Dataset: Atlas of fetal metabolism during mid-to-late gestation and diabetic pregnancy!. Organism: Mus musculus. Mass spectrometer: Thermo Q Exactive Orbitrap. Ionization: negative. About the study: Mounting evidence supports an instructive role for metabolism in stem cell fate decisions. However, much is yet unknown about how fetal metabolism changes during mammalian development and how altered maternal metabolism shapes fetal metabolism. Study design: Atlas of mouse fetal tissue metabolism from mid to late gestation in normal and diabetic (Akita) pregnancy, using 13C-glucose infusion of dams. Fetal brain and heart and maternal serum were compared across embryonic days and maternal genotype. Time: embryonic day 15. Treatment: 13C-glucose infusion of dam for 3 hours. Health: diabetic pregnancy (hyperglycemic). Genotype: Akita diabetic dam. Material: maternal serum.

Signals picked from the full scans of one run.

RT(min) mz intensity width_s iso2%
17.04 116.9486 1.1e5 34 -
17.04 198.8709 9.4e4 16 -
17.04 658.6649 7.2e4 23 -
17.04 298.8749 6.9e4 33 -
17.04 154.9072 6.7e4 17 -
17.04 220.7958 6.2e4 23 -
17.04 138.9509 5.8e4 23 -
17.10 116.9537 3.0e5 40 -
17.10 220.9185 1.4e5 37 -
17.10 116.9664 1.2e5 30 -
17.10 232.9039 6.9e4 40 -
17.10 217.9179 5.9e4 20 -
17.10 201.9055 4.6e4 23 -
17.10 185.0262 3.7e4 123 -
17.10 95.9941 3.3e4 27 -
17.15 72.9619 8.9e4 27 -
17.15 183.0264 5.8e4 30 -
17.15 85.0103 3.3e4 23 -
17.21 194.9477 7.3e4 51 -
17.26 116.9727 3.3e5 10 -
17.26 198.9364 6.4e4 20 -
17.26 202.9166 5.2e4 47 -
17.26 150.9579 4.2e4 41 -
17.26 561.7127 3.3e4 24 -
17.26 266.0096 3.2e4 51 -
17.32 182.9692 6.1e4 49 -
17.38 72.9754 7.7e4 41 -
17.43 503.7487 2.3e4 31 -
17.43 748.6555 1.8e4 35 -
17.49 182.9712 7.7e4 63 -
17.49 100.9577 5.5e4 21 -
17.49 116.9760 4.5e4 31 -
17.49 770.6374 2.1e4 57 -
17.49 545.7393 2.1e4 31 -
17.49 848.5465 1.7e4 32 -
17.55 554.7253 1.8e4 31 -
17.60 184.9342 4.4e4 64 -
17.60 184.9888 3.1e4 35 -
17.60 184.9511 2.8e4 52 -
17.60 472.7487 2.7e4 21 -
17.60 808.5930 2.4e4 49 -
17.60 710.6358 1.8e4 53 -
17.60 546.7385 1.6e4 31 -
17.66 830.5753 4.1e4 53 -
17.66 495.7615 2.4e4 38 -
17.66 792.6188 2.0e4 68 -
17.72 117.9532 1.5e4 83 -
17.78 814.6013 3.9e4 74 -
17.78 632.7254 2.9e4 82 -
17.78 952.5125 2.5e4 67 -
17.78 94.9686 2.3e4 88 -
17.78 694.6618 1.9e4 68 -
17.78 395.8062 1.8e4 32 -
17.78 445.7837 1.7e4 39 -
17.78 628.6907 1.7e4 50 -
17.78 537.7530 1.5e4 54 -
17.78 104.9985 1.3e4 25 -
17.84 182.9376 9.8e4 42 -
17.84 501.7698 3.3e4 47 -
17.84 920.5648 3.2e4 50 -
17.84 457.7741 2.1e4 67 -
17.84 700.6501 1.8e4 32 -
17.90 798.6273 3.8e4 61 -
17.90 610.7175 3.8e4 68 -
17.90 654.7079 3.7e4 72 -
17.90 379.8321 3.2e4 61 -
17.90 782.6538 3.0e4 72 -
17.90 572.7244 3.0e4 75 -
17.90 936.5389 2.7e4 67 -
17.90 904.5916 2.6e4 54 -
17.90 517.7434 2.0e4 50 -
17.90 615.7196 1.9e4 51 -
17.90 510.7556 1.7e4 36 -
17.90 800.6265 1.7e4 29 -
17.90 754.6627 1.6e4 50 -
17.90 94.9759 1.3e4 335 -
17.90 631.6940 1.3e4 36 -
17.90 732.6541 1.3e4 36 -
17.96 490.7788 3.1e4 75 -
17.96 487.7751 2.9e4 36 -
17.96 433.8158 2.2e4 172 -
17.96 638.7341 2.0e4 179 -
17.96 888.6186 1.9e4 47 -
17.96 610.7436 1.8e4 54 -
17.96 623.7072 1.8e4 43 -
17.96 678.6880 1.4e4 36 -
17.96 607.7330 1.4e4 61 -
17.96 138.9688 1.3e4 50 -
17.96 540.7566 1.3e4 29 -
18.02 488.7802 9.6e4 86 -
18.02 182.8953 8.4e4 50 -
18.02 440.8008 6.5e4 61 -
18.02 434.8116 3.8e4 179 -
18.02 594.7446 3.7e4 68 -
18.02 509.7563 2.8e4 43 -
18.02 387.8192 2.5e4 47 -
18.02 529.7654 1.6e4 47 -
18.02 102.0262 1.3e4 341 -
18.02 118.9026 1.2e4 32 -
18.08 554.7515 9.6e4 83 -
18.08 182.9548 8.2e4 65 -
18.08 676.6897 5.0e4 65 -
18.08 456.7749 4.2e4 60 -
18.08 449.7887 3.4e4 68 -
18.08 534.7677 2.5e4 86 -
18.08 100.9743 2.1e4 43 -
18.08 616.7516 1.6e4 65 -
18.14 432.8139 2.8e5 183 -
18.14 660.7157 3.7e4 93 -
18.14 371.8451 3.3e4 61 -
18.14 184.9515 2.9e4 75 -
18.14 556.7508 2.4e4 68 -
18.14 472.8319 2.4e4 143 -
18.14 776.6453 2.3e4 50 -
18.14 485.7951 1.8e4 65 -
18.14 327.8535 1.8e4 218 -
18.14 612.7162 1.7e4 65 -
18.14 375.8427 1.6e4 194 -
18.14 391.8169 1.4e4 65 -
18.14 598.7072 1.4e4 43 -
18.14 161.9431 1.4e4 64 -
18.14 596.7419 1.3e4 65 -
18.14 462.7799 1.2e4 83 -
18.14 696.6985 1.2e4 29 -
18.14 156.0651 1.2e4 115 -
18.20 493.7832 2.1e4 57 -
18.20 590.7356 1.7e4 43 -
18.20 688.6957 1.6e4 83 -
18.20 672.6805 1.5e4 50 -
18.20 474.8046 1.5e4 186 -
18.20 367.8460 1.4e4 161 -
18.26 183.0272 9.7e4 71 -
18.26 457.7953 1.8e4 58 -
18.26 588.7396 1.6e4 157 -
18.26 94.9821 1.4e4 54 -
18.26 451.7883 1.3e4 18 -
18.32 532.7698 8.4e4 86 -
18.32 510.7875 2.0e4 72 -
18.32 116.9544 1.8e4 22 -
18.32 405.8303 1.3e4 54 -
18.38 420.8131 1.9e4 101 -
18.38 159.0648 1.3e4 111 -
18.44 486.7848 2.9e4 83 -
18.44 704.6699 1.3e4 25 -
18.50 311.1675 1.8e4 242 -
18.50 456.7986 1.3e4 97 -
18.56 184.8945 2.7e4 43 -
18.56 446.8062 1.7e4 89 -
18.56 309.8714 1.6e4 147 -
18.56 496.7568 1.2e4 57 -
18.62 364.8469 3.9e4 115 -
18.62 380.8209 1.7e4 61 -
18.68 94.9690 2.2e4 68 -
18.68 582.7316 1.8e4 83 -
18.68 498.7496 1.5e4 68 -
18.74 482.7749 2.3e4 90 -
18.79 95.0037 2.1e4 65 -
18.79 580.7395 1.4e4 94 -
18.79 526.7768 1.3e4 43 -
18.86 296.8550 1.5e4 79 -
18.92 183.0296 9.6e4 86 -
18.92 460.7948 1.5e4 83 -
18.92 402.8188 1.4e4 61 -
18.92 256.8627 1.4e4 79 -
18.92 430.8182 1.3e4 36 -
18.98 184.9890 2.7e4 50 -
18.98 100.9958 1.6e4 43 -
19.04 409.9290 1.3e4 65 -
19.09 506.7777 2.0e4 172 -
19.09 461.7838 1.6e4 54 -
19.09 212.9567 1.2e4 154 -
19.16 182.9547 8.4e4 115 -
19.16 184.9512 2.7e4 213 -
19.16 510.8034 1.3e4 61 -
19.22 184.9339 3.3e4 54 -
19.22 280.8812 2.2e4 143 -
19.27 182.8955 8.0e4 22 -
19.27 94.9685 2.1e4 36 -
19.27 325.1831 1.5e4 215 -
19.34 292.8738 1.4e4 82 -
19.34 473.7926 1.2e4 61 -
19.39 162.9590 1.3e5 54 -
19.45 504.7993 1.4e4 100 -
19.52 445.8093 2.6e4 114 -
19.52 550.7846 1.5e4 68 -
19.52 412.8239 1.5e4 28 -
19.52 100.9869 1.3e4 79 -
19.52 438.8158 1.3e4 86 -
19.57 312.8739 3.3e4 187 -
19.57 554.7961 1.5e4 75 -
19.57 320.8897 1.2e4 50 -
19.64 464.8077 3.5e4 143 -
19.64 96.9867 1.6e4 129 -
19.64 441.8212 1.4e4 43 -
19.69 182.8970 1.1e5 71 -
19.69 182.9552 7.3e4 140 -
19.69 184.9524 2.4e4 244 -
19.69 377.9813 2.2e4 111 -
19.69 376.8557 2.1e4 72 -
19.69 442.8062 1.9e4 150 -
